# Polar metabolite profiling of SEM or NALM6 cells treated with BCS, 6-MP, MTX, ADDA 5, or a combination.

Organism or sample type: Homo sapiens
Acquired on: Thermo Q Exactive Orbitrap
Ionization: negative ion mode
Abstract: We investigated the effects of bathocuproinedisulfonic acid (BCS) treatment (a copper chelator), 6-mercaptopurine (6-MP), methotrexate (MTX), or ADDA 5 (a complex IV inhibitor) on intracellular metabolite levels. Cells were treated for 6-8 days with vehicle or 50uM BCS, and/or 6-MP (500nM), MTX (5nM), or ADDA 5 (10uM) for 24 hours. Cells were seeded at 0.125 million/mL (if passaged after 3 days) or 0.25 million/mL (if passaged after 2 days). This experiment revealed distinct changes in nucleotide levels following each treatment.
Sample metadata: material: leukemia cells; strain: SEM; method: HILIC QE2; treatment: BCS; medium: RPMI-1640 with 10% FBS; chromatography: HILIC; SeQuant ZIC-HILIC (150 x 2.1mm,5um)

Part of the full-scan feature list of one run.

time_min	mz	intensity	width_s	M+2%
9.10	121.042	2.3e5	10	-
9.10	95.980	1.7e5	13	-
9.10	110.993	1.7e5	16	-
9.11	540.054	1.6e6	9	5
9.11	343.042	1.5e6	14	-
9.11	317.033	4.1e5	6	-
9.11	347.043	4.0e5	7	-
9.11	390.049	2.9e5	8	-
9.12	71.014	2.3e6	12	-
9.12	127.053	1.2e6	6	-
9.12	261.062	8.2e5	19	-
9.12	151.053	6.6e5	10	-
9.12	217.036	6.4e5	9	-
9.12	121.031	4.9e5	22	-
9.12	91.022	4.5e5	16	-
9.12	449.075	4.1e5	9	-
9.12	363.057	3.9e5	12	-
9.12	522.089	2.8e5	10	-
9.12	259.046	2.8e5	12	-
9.12	378.068	2.5e5	4	-
9.12	230.067	2.4e5	13	-
9.12	86.025	2.3e5	18	-
9.12	448.079	2.3e5	6	-
9.12	256.237	2.1e5	9	-
9.12	479.086	1.7e5	6	-
9.14	361.023	1.9e5	7	-
9.14	117.021	9.7e5	25	-
9.14	387.038	7.5e5	6	68
9.14	201.041	6.9e5	10	-
9.14	429.049	4.1e5	6	-
9.14	405.068	3.0e5	10	-
9.14	350.063	2.8e5	7	-
9.14	333.047	2.6e5	10	-
9.14	100.040	2.6e5	18	-
9.14	303.036	2.5e5	4	-
9.14	264.073	2.5e5	8	-
9.14	246.062	2.0e5	4	-
9.14	279.036	1.7e5	6	-
9.14	284.041	1.7e5	4	-
9.14	391.053	1.7e5	4	-
